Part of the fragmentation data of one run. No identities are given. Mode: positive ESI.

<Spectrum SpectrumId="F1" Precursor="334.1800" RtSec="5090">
<mz_array>95.085 97.064 113.059 115.075 117.082 132.850 164.932 175.214 186.922 264.032 274.178 316.187 316.225 328.735</mz_array>
<intensity_array>86 100 59 74 37 45 49 49 48 49 92 78 75 47</intensity_array>
</Spectrum>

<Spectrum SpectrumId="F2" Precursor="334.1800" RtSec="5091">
<mz_array>96.994 101.086 113.028 115.011 123.037 149.059 156.990 171.050 274.183 276.174 292.138 299.215 316.201 317.171</mz_array>
<intensity_array>29 32 28 25 11 15 11 34 15 12 14 20 100 84</intensity_array>
</Spectrum>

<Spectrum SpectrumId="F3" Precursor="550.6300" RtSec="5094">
<mz_array>221.005 239.208 270.123 295.112 350.358 369.087 443.167 490.504 491.354 495.380 514.472 532.452 533.236 534.062</mz_array>
<intensity_array>33 8 20 19 20 31 16 10 11 39 7 57 100 15</intensity_array>
</Spectrum>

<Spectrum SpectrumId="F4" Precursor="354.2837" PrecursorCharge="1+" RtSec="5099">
<mz_array>103.067 175.085 267.014 335.307 336.415 337.226</mz_array>
<intensity_array>100 69 3 1 7 30</intensity_array>
</Spectrum>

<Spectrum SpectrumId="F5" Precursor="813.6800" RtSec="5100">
<mz_array>183.999 628.617 673.635 725.642 726.539 728.681 753.583 754.742 755.870 756.677 777.590 794.920 795.773 796.744</mz_array>
<intensity_array>100 20 3 2 2 3 8 6 4 3 2 5 32 4</intensity_array>
</Spectrum>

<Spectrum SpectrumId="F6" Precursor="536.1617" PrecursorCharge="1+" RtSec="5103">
<mz_array>100.112 149.044 167.055 221.083 223.062 281.050 299.060 326.964 341.017 344.975 359.027 415.035 417.855 476.868</mz_array>
<intensity_array>5 57 12 12 11 72 100 6 11 23 16 47 6 7</intensity_array>
</Spectrum>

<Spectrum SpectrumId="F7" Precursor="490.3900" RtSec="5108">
<mz_array>391.220 402.323 427.192 430.511 431.392 432.309 444.479 445.442 448.271 450.164 454.475 455.413 472.297 473.321</mz_array>
<intensity_array>88 16 19 31 16 21 14 37 15 18 23 28 98 100</intensity_array>
</Spectrum>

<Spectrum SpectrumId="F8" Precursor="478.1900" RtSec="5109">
<mz_array>221.049 223.068 297.055 369.182 370.128 371.112 418.416 420.375 433.327 442.780 445.224 459.443 460.543 461.186</mz_array>
<intensity_array>3 4 4 4 5 27 4 2 34 3 6 11 43 100</intensity_array>
</Spectrum>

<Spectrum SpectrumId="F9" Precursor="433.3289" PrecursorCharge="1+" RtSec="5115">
<mz_array>85.077 99.071 127.028 141.022 148.956 210.912 275.053 289.024 293.093 307.159 318.948 320.871 322.851 415.280</mz_array>
<intensity_array>31 15 54 59 19 7 97 100 25 23 13 72 49 23</intensity_array>
</Spectrum>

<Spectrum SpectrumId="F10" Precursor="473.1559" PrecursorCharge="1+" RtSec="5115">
<mz_array>100.112 103.075 116.967 123.041 195.035 209.076 237.082 255.119 267.119 296.940 325.159 341.156 361.155 417.218</mz_array>
<intensity_array>5 15 18 6 100 5 35 7 6 10 5 5 6 16</intensity_array>
</Spectrum>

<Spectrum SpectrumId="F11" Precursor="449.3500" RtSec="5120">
<mz_array>99.043 100.136 141.063 142.050 289.110 290.080 291.087 308.145 309.095 389.359 431.330 432.288 433.051 449.349</mz_array>
<intensity_array>21 10 73 51 45 80 100 21 35 34 83 14 44 46</intensity_array>
</Spectrum>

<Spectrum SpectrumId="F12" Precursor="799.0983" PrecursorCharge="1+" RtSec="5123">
<mz_array>183.973 429.147 525.637 605.364 657.672 725.621 738.981 739.669 740.656 755.543 756.524 780.692 781.764 782.868</mz_array>
<intensity_array>16 11 10 10 14 20 32 100 47 28 20 46 71 12</intensity_array>
</Spectrum>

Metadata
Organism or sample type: Mus musculus
Mass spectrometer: LTQ Orbitrap Velos
Study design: Mouse lungs were collected after infection with wild-type H7N9 influenza virus, mutant H7N9 viruses or mock inoculum. Lipidomics was measured at 1, 2, 4 and 7 days post infection to follow the host lipid response over time.
Sample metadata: material: lung; method: lipidomics LC-MS/MS positive mode, LTQ Orbitrap Velos; time: 7 days
Dataset: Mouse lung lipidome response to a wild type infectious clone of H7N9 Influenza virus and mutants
